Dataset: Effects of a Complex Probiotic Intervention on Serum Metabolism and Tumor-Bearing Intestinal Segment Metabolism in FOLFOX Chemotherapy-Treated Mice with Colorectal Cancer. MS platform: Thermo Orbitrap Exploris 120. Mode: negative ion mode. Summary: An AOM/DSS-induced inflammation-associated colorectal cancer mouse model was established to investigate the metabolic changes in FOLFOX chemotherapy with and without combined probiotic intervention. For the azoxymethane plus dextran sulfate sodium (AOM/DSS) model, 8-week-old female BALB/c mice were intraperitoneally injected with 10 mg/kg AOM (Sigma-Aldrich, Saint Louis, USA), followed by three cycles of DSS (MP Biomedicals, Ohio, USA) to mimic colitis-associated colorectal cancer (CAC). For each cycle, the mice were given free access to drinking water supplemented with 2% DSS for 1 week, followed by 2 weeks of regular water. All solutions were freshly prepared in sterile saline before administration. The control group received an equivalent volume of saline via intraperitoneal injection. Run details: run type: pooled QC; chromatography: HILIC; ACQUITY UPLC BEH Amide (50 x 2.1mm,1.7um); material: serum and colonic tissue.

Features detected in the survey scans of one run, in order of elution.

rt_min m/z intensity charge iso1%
3.75 655.220 2.3e5 - -
3.75 659.265 2.2e5 - -
3.75 74.024 2.0e5 - -
3.75 123.902 1.8e5 - -
3.75 88.040 1.6e5 - -
3.75 677.202 1.6e5 - -
3.75 192.988 1.3e5 - -
3.75 274.990 1.2e5 - -
3.75 133.014 1.1e5 - -
3.75 113.024 1.1e5 - -
3.75 339.056 1.1e5 - -
3.75 112.985 1.1e5 - -
3.75 257.042 1.1e5 - -
3.75 120.038 9.9e4 - -
3.75 102.056 8.5e4 - -
3.75 78.957 8.5e4 - -
3.75 338.098 8.4e4 - -
3.75 279.024 8.1e4 - -
3.75 94.980 8.1e4 - -
3.75 484.166 8.0e4 - -
3.75 245.075 7.9e4 - -
3.75 311.108 7.8e4 - -
3.75 125.900 7.2e4 - -
3.75 332.088 7.0e4 - -
3.75 129.019 6.7e4 - -
3.75 163.024 6.3e4 - -
3.75 109.040 6.2e4 - -
3.75 113.035 6.1e4 - -
3.75 98.024 5.9e4 - -
3.75 683.098 5.8e4 - -
3.75 400.098 5.8e4 - -
3.75 90.009 5.5e4 - -
3.75 71.014 5.5e4 - -
3.75 87.008 5.5e4 - -
3.75 221.154 5.3e4 - -
3.75 234.998 5.0e4 - -
3.75 375.152 4.8e4 - -
3.75 241.043 4.6e4 - -
3.75 105.019 4.4e4 - -
3.75 267.024 4.1e4 - -
3.75 149.046 4.1e4 - -
3.75 248.972 4.0e4 - -
3.75 142.998 4.0e4 - -
3.75 85.029 3.8e4 - -
3.75 114.019 3.4e4 - -
3.75 75.008 3.4e4 - -
3.75 259.091 3.0e4 - -
3.75 329.086 2.7e4 - -
3.75 502.103 2.7e4 - -
3.75 134.047 2.7e4 - -
3.77 193.035 8.1e5 1 6
3.77 302.100 7.0e5 1 9
3.77 210.053 5.9e5 1 7
3.77 99.008 4.7e5 - -
3.77 131.034 4.1e5 - -
3.77 103.003 3.7e5 - -
3.77 228.063 3.4e5 - -
3.77 280.235 3.0e5 - -
3.77 299.096 2.6e5 - -
3.77 285.069 1.5e5 - -
3.77 231.059 7.8e4 - -
3.77 102.027 7.8e4 - -
3.77 168.077 7.2e4 - -
3.77 224.068 5.8e4 - -
3.77 258.070 5.6e4 - -
3.77 257.238 5.5e4 - -
3.77 267.232 5.1e4 - -
3.77 388.148 5.0e4 - -
3.77 413.104 4.2e4 - -
3.77 361.085 3.4e4 - -
3.77 199.022 3.3e4 - -
3.77 174.992 3.2e4 - -
3.77 336.128 3.0e4 - -
3.77 304.079 3.0e4 - -
3.77 159.029 2.8e4 - -
3.77 110.024 2.6e4 - -
3.78 188.056 5.7e5 - -
3.78 189.012 4.5e5 1 4
3.78 201.996 2.4e5 - -
3.78 200.056 1.4e5 - -
3.78 278.012 9.6e4 - -
3.78 319.026 8.0e4 - -
3.78 206.021 5.6e4 - -
3.78 249.015 4.2e4 - -
3.78 186.038 3.5e4 - -
3.78 232.043 3.5e4 - -
3.79 121.032 7.0e5 - -
3.79 216.023 2.0e5 - -
3.79 311.074 4.3e4 - -
3.79 220.007 3.5e4 - -
3.79 221.004 3.0e4 - -
3.79 146.957 2.9e4 - -
3.79 559.121 2.8e4 - -
3.79 477.118 2.8e4 - -
3.79 155.035 2.8e4 - -
3.79 574.993 2.6e4 - -
3.80 104.035 2.8e5 - -
3.80 142.051 7.9e4 - -
3.80 345.015 4.9e4 - -
3.80 495.055 4.5e4 - -
3.80 331.049 4.1e4 - -
3.81 214.048 8.7e5 - -
3.81 425.122 6.0e4 1 18
3.81 299.025 5.6e4 - -
3.81 330.031 3.9e4 - -
3.81 378.054 3.1e4 - -
3.83 174.040 6.3e5 1 7
3.84 404.104 1.5e5 1 14
3.84 342.139 4.3e4 - -
3.85 256.091 5.3e4 - -
3.85 401.129 4.4e4 - -
3.85 427.018 3.5e4 - -
3.87 174.088 3.3e5 1 7
3.87 131.082 1.1e5 - -
3.87 147.029 1.0e5 - -
3.88 146.045 7.5e5 1 5
3.88 152.059 6.6e5 - -
3.88 231.023 1.3e5 - -
3.88 259.065 1.2e5 1 7
3.88 237.037 1.2e5 - -
3.88 237.083 6.6e4 - -
3.88 624.144 4.0e4 - -
3.88 359.043 3.1e4 - -
3.88 332.033 3.0e4 - -
3.88 321.094 2.9e4 - -
3.89 416.178 1.6e5 - -
3.89 288.119 5.5e4 - -
3.89 250.030 5.4e4 - -
3.89 173.056 4.8e4 - -
3.89 256.044 4.4e4 - -
3.89 307.114 4.1e4 - -
3.89 168.027 3.9e4 - -
3.89 365.058 3.7e4 - -
3.93 147.963 3.1e4 - -
3.95 226.048 1.6e5 - -
3.95 503.210 3.8e4 - -
3.96 300.085 2.1e5 - -
3.96 148.970 4.9e4 - -
3.97 217.082 3.2e4 - -
4.00 146.973 2.8e4 - -
4.01 239.114 2.7e5 1 10
4.01 386.032 8.3e4 - -
4.01 324.092 7.6e4 - -
4.01 162.939 3.9e4 - -
4.01 321.117 3.1e4 - -
4.01 426.960 2.9e4 - -
4.04 344.957 3.3e4 - -
4.04 146.959 2.8e4 - -
4.07 225.099 1.6e5 1 10
4.07 167.931 3.6e4 - -
4.07 262.955 2.7e4 - -
4.08 172.957 1.9e5 - -
4.11 133.014 1.4e6 - -
4.11 286.971 5.5e4 - -
4.11 203.067 4.1e4 - -
4.12 195.926 2.0e6 - -
4.12 141.016 1.7e6 - -
4.12 434.826 2.0e5 - -
4.12 198.927 1.8e5 - -
4.12 238.879 1.8e5 - -
4.12 114.056 9.5e4 - -
4.12 156.926 8.8e4 - -
4.12 112.985 8.6e4 - -
4.12 294.886 5.3e4 - -
4.12 413.290 4.0e4 - -
4.12 149.944 3.6e4 - -
4.12 322.806 3.3e4 - -
4.12 116.035 3.3e4 - -
4.12 234.878 3.0e4 - -
4.12 111.000 2.9e4 - -
4.12 223.027 2.7e4 - -
4.12 325.183 2.7e4 - -
4.14 236.883 1.6e6 - -
4.14 89.024 1.5e6 1 5
4.14 336.857 1.2e6 1 2
4.14 176.916 1.2e6 - -
4.14 254.893 1.1e6 - -
4.14 179.882 1.0e6 - -
4.14 314.876 5.3e5 - -
4.14 276.841 4.1e5 - -
4.14 260.838 3.8e5 - -
4.14 292.894 3.4e5 - -
4.14 118.942 3.3e5 - -
4.14 232.882 3.2e5 - -
4.14 352.831 2.9e5 - -
4.14 261.834 2.9e5 - -
4.14 314.859 2.7e5 1 9
4.14 73.029 2.7e5 - -
4.14 79.957 2.4e5 - -
4.14 198.918 2.3e5 - -
4.14 218.904 2.3e5 - -
4.14 330.839 1.6e5 - -
4.14 257.844 1.5e5 - -
4.14 130.087 1.4e5 - -
4.14 256.889 1.3e5 - -
4.14 88.040 1.3e5 - -
4.14 180.882 1.2e5 - -
4.14 123.902 1.2e5 - -
4.14 178.912 1.2e5 - -
4.14 474.777 1.0e5 - -
4.14 178.963 9.2e4 - -
4.14 102.056 8.6e4 - -
4.14 275.020 8.0e4 - -
4.14 269.211 7.2e4 - -
4.14 113.024 7.1e4 - -
4.14 177.888 6.3e4 - -
4.14 197.921 6.2e4 - -
4.14 147.946 6.0e4 - -
4.14 75.008 5.2e4 - -
4.14 281.240 5.2e4 - -
4.14 295.227 5.2e4 - -
4.14 203.022 4.6e4 - -
4.14 133.106 4.5e4 - -
4.14 349.021 4.3e4 - -
4.14 218.912 3.9e4 - -
4.14 171.102 3.8e4 - -
4.14 162.982 3.8e4 - -
4.14 130.050 3.7e4 - -
4.14 129.055 3.7e4 - -
4.14 134.047 3.2e4 - -
4.14 199.133 2.7e4 - -
4.14 137.024 2.7e4 - -
4.15 456.807 7.8e5 - -
4.15 303.232 3.5e5 1 22
4.15 158.993 2.7e5 - -
4.15 251.866 1.9e5 - -
4.15 116.071 1.7e5 - -
4.15 197.884 1.6e5 - -
4.15 327.232 1.5e5 1 23
4.15 358.838 1.3e5 - -
4.15 112.051 1.3e5 - -
4.15 312.880 1.1e5 - -
4.15 297.243 9.5e4 1 28
4.15 554.775 8.9e4 - -
4.15 488.755 7.6e4 - -
4.15 570.743 7.0e4 - -
4.15 111.020 6.9e4 - -
4.15 128.035 6.4e4 - -
4.15 90.009 5.7e4 - -
4.15 256.960 5.6e4 - -
4.15 71.014 5.3e4 - -
4.15 254.220 5.1e4 - -
4.15 305.248 5.1e4 - -
4.15 125.899 5.1e4 - -
4.15 198.880 4.6e4 - -
4.15 283.255 4.3e4 - -
4.15 119.035 4.1e4 - -
4.15 163.887 4.1e4 - -
4.15 309.279 3.9e4 - -
4.15 311.168 3.6e4 - -
4.15 199.170 3.5e4 - -
4.15 127.897 3.0e4 - -
4.16 196.884 1.4e6 - -
4.16 274.103 5.1e5 1 10
4.16 304.981 3.7e5 - -
4.16 330.891 3.4e5 - -
4.16 254.910 3.4e5 - -
4.16 116.928 3.0e5 - -
4.16 372.070 1.1e5 - -
4.16 99.006 9.8e4 - -
4.16 238.891 8.4e4 - -
4.16 374.813 7.3e4 - -
4.16 494.763 7.0e4 - -
4.16 356.887 5.0e4 - -
4.16 271.923 3.6e4 - -
4.16 122.024 3.3e4 - -
4.16 256.093 3.0e4 - -
4.17 312.855 7.1e5 - -
4.17 348.915 5.9e5 1 17
4.17 269.942 5.9e5 - -
4.17 310.854 4.7e5 - -
4.17 309.855 4.6e5 - -
4.17 306.856 3.9e5 - -
4.17 253.913 3.5e5 - -
4.17 311.855 3.1e5 - -
4.17 240.870 3.1e5 - -
4.17 312.985 3.0e5 1 10
4.17 271.938 2.7e5 1 15
4.17 308.854 2.4e5 - -
4.17 237.870 2.4e5 - -
4.17 234.871 2.1e5 - -
4.17 238.869 2.1e5 - -
4.17 135.029 2.1e5 - -
4.17 177.003 1.7e5 - -
4.17 294.992 1.6e5 - -
4.17 392.922 1.4e5 - -
4.17 348.902 1.4e5 - -
4.17 239.871 1.4e5 - -
4.17 235.008 1.4e5 - -
4.17 236.870 1.3e5 - -
4.17 242.872 1.3e5 - -
4.17 347.919 1.3e5 - -
4.17 220.939 1.2e5 - -
4.17 207.014 1.2e5 - -
4.17 408.868 9.4e4 - -
4.17 276.847 9.2e4 - -
4.17 200.944 8.9e4 - -
4.17 426.894 7.8e4 - -
4.17 311.989 7.6e4 - -
4.17 283.067 7.1e4 - -
4.17 354.901 6.9e4 - -
4.17 116.982 6.8e4 - -
4.17 390.962 6.7e4 - -
4.17 306.939 5.3e4 - -
4.17 380.821 5.0e4 - -
4.17 342.875 4.7e4 - -
4.17 313.854 4.5e4 - -
4.17 218.943 4.5e4 - -
4.17 233.077 4.3e4 - -
4.17 394.052 4.0e4 - -
4.17 402.803 4.0e4 - -
4.17 138.987 3.9e4 - -
4.17 181.937 3.6e4 - -
4.17 296.085 3.1e4 - -
4.17 353.900 3.0e4 - -
4.19 287.952 1.3e6 - -
4.19 366.926 1.1e6 1 18
4.19 210.972 7.4e5 - -
4.19 191.019 6.9e5 1 6
4.19 289.948 5.8e5 1 14
4.19 101.024 5.7e5 - -
4.19 330.996 5.5e5 1 15
4.19 273.882 4.4e5 - -
4.19 314.964 3.6e5 - -
4.19 282.975 3.0e5 - -
4.19 290.945 2.9e5 - -
4.19 198.953 2.9e5 - -
4.19 390.832 2.8e5 - -
4.19 365.930 2.8e5 - -
4.19 350.859 2.5e5 1 27
4.19 372.970 2.5e5 - -
4.19 388.831 2.3e5 - -
4.19 209.975 2.1e5 - -
4.19 387.832 2.0e5 - -
4.19 274.879 1.8e5 - -
4.19 236.987 1.8e5 - -
4.19 115.003 1.8e5 - -
4.19 444.903 1.7e5 1 21
4.19 384.833 1.5e5 - -
4.19 329.999 1.3e5 - -
4.19 389.832 1.3e5 - -
4.19 408.973 1.3e5 1 19
4.19 392.834 1.2e5 - -
4.19 386.831 1.1e5 - -
4.19 100.933 1.1e5 - -
4.19 281.978 8.8e4 - -
4.19 192.961 8.6e4 - -
4.19 176.895 7.7e4 - -
4.19 197.957 7.3e4 - -
4.19 371.973 6.0e4 - -
4.19 82.954 5.8e4 - -
4.19 166.014 4.9e4 - -
4.19 208.937 4.8e4 - -
4.19 216.964 4.7e4 - -
4.19 428.837 4.6e4 - -
4.19 360.952 4.2e4 - -
4.19 153.991 3.9e4 - -
4.19 212.969 3.6e4 - -
4.19 235.991 3.5e4 - -
4.19 275.879 3.5e4 - -
4.19 293.996 3.5e4 - -
4.19 392.941 3.1e4 - -
4.19 232.939 3.1e4 - -
4.19 364.950 3.0e4 - -
4.19 84.951 2.8e4 - -
4.19 358.850 2.6e4 - -
4.20 262.953 2.6e5 - -
4.20 171.910 1.3e5 - -
4.20 132.030 1.2e5 - -
4.20 340.930 9.4e4 - -
4.20 261.001 7.5e4 - -
4.20 282.947 6.8e4 - -
4.20 188.913 3.8e4 - -
4.20 298.922 3.7e4 - -
4.21 88.988 1.6e6 1 3
4.21 111.008 8.0e5 1 5
4.21 116.928 2.9e5 - -
4.21 171.006 2.9e5 - -
4.21 225.007 1.9e5 - -
4.21 200.965 1.2e5 - -
4.21 243.895 7.2e4 - -
4.21 244.939 6.9e4 - -
4.21 101.981 6.6e4 - -
4.21 187.024 4.1e4 - -
4.21 86.033 3.0e4 - -
4.22 173.965 1.1e5 - -
4.22 317.098 7.2e4 - -
4.22 260.088 3.0e4 - -
4.24 303.082 5.1e5 - -
4.24 212.980 4.6e5 - -
4.24 285.072 3.2e5 - -
4.25 687.288 4.6e4 - -
4.26 210.991 7.9e4 - -
4.28 329.029 3.4e5 - -
4.28 189.040 6.2e4 - -
4.28 162.030 5.0e4 - -
4.28 209.008 2.7e4 - -
4.29 138.980 5.0e4 - -
4.29 300.048 3.2e4 - -
4.29 181.009 3.1e4 - -
